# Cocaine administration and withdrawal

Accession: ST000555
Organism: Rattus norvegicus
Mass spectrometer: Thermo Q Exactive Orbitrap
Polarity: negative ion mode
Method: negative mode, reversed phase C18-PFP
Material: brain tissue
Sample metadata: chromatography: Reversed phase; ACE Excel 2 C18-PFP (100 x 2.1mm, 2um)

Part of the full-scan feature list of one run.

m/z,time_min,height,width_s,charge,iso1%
445.4,5.59,3.8e5,48,1,41
333.4,5.59,1.6e5,37,-,-
872.7,5.59,1.2e5,10,-,-
559.6,5.59,6.8e4,42,-,-
345.3,5.60,3.1e5,49,-,-
602.1,5.60,2.1e5,2,1,27
616.1,5.60,6.7e4,2,1,22
403.4,5.60,4.5e4,5,-,-
283.3,5.61,2.9e7,2,1,18
566.9,5.61,1.0e6,3,1,31
330.0,5.61,8.6e4,2,-,-
729.8,5.61,6.7e4,2,-,-
731.5,5.61,5.7e4,2,-,-
928.7,5.61,4.2e4,3,1,47
329.1,5.62,1.8e5,3,-,-
635.5,5.62,6.0e4,3,-,-
629.6,5.62,4.0e4,3,1,61
875.3,5.63,1.9e5,47,-,-
845.2,5.63,1.5e5,20,1,69
859.4,5.64,1.1e5,8,-,-
890.2,5.64,5.0e4,21,-,-
931.9,5.64,4.4e4,8,1,55
873.3,5.64,2.6e5,51,-,-
957.9,5.64,4.8e4,4,-,-
309.3,5.65,5.5e5,2,1,18
478.3,5.66,1.1e5,2,1,35
392.7,5.66,4.8e4,13,1,23
297.3,5.69,1.0e5,2,1,19
452.3,5.69,3.8e4,2,-,-
860.3,5.70,6.6e4,30,-,-
912.1,5.70,4.0e4,7,-,-
886.4,5.71,5.2e4,11,-,-
478.3,5.74,5.7e5,2,1,30
297.3,5.74,1.4e5,2,1,21
299.4,5.74,4.3e4,3,1,31
889.2,5.75,1.1e5,35,-,-
618.0,5.75,5.5e4,2,-,-
858.3,5.75,4.6e4,5,-,-
604.1,5.75,4.4e4,2,-,-
647.7,5.77,2.4e5,41,-,-
859.2,5.77,1.1e5,6,-,-
594.0,5.78,6.9e4,2,1,38
580.1,5.78,5.8e4,3,-,-
932.1,5.78,4.2e4,9,-,-
389.2,5.79,2.0e5,2,1,26
301.3,5.79,7.2e4,2,1,31
862.2,5.81,1.9e5,27,-,-
459.5,5.82,4.7e4,10,1,46
931.6,5.82,4.5e4,4,-,-
847.5,5.82,1.2e5,19,-,-
833.7,5.82,9.7e4,5,-,-
863.2,5.84,9.9e4,21,-,-
365.2,5.84,7.4e4,2,1,21
350.8,5.84,7.3e4,3,-,-
394.9,5.84,6.6e4,2,1,17
895.1,5.84,5.1e4,5,-,-
848.3,5.84,3.9e5,32,-,-
645.8,5.84,1.9e5,28,-,-
277.3,5.84,1.6e5,2,1,22
861.4,5.84,9.5e4,3,-,-
850.3,5.85,9.1e4,29,-,-
931.8,5.85,5.4e4,10,1,52
648.7,5.87,8.5e4,41,-,-
311.3,5.88,7.6e5,2,1,22
849.3,5.88,1.7e5,30,-,-
646.7,5.89,4.8e5,41,-,-
957.9,5.89,4.7e4,18,-,-
400.8,5.90,6.3e4,2,1,18
357.0,5.91,4.3e4,3,1,21
401.2,5.91,4.2e4,4,1,22
253.3,5.91,1.5e5,2,1,19
326.9,5.91,5.0e4,1,1,31
371.0,5.91,4.1e4,3,1,22
415.2,5.95,4.3e4,3,1,33
480.3,5.96,3.9e5,2,1,33
367.4,5.96,6.8e4,4,1,37
966.0,5.98,6.4e4,2,1,15
391.2,5.99,2.6e5,2,1,27
303.3,5.99,2.0e5,2,1,23
285.3,5.99,1.7e5,2,1,22
872.6,5.99,9.3e4,10,-,-
420.7,5.99,8.0e4,2,1,34
965.1,5.99,6.0e4,5,-,-
377.1,5.99,5.7e4,2,1,35
620.7,5.99,5.2e4,22,-,-
408.9,5.99,4.5e4,2,-,-
834.3,6.01,2.3e5,25,1,42
832.6,6.01,5.4e4,35,-,-
582.1,6.02,8.9e4,2,1,36
596.2,6.02,7.1e4,3,1,41
595.5,6.02,4.3e4,3,-,-
637.0,6.02,4.3e4,8,-,-
396.9,6.03,1.5e5,3,1,26
596.0,6.03,7.3e4,2,1,40
279.3,6.03,3.2e5,2,1,22
352.9,6.03,1.2e5,2,1,18
396.1,6.04,4.8e4,2,-,-
833.7,6.05,7.3e4,2,-,-
618.6,6.06,1.4e5,22,1,45
831.7,6.06,6.0e4,35,-,-
759.6,6.06,5.9e4,23,-,-
932.2,6.06,4.6e4,7,-,-
861.4,6.08,7.3e4,13,-,-
417.3,6.09,8.0e4,3,1,22
845.4,6.09,4.1e4,11,-,-
886.2,6.10,4.6e4,8,-,-
847.5,6.13,8.3e4,7,-,-
957.7,6.13,4.3e4,4,1,59
901.3,6.14,4.0e4,29,-,-
836.4,6.14,4.0e4,31,-,-
884.5,6.14,3.9e4,12,-,-
917.8,6.14,3.8e4,16,-,-
925.2,6.14,7.4e4,6,1,47
409.4,6.18,1.8e5,3,1,27
886.4,6.18,6.8e4,13,-,-
808.6,6.19,9.1e4,18,-,-
885.3,6.22,6.7e4,11,-,-
809.6,6.22,4.8e4,19,-,-
871.3,6.23,1.8e5,7,1,54
400.9,6.28,4.9e4,5,1,9
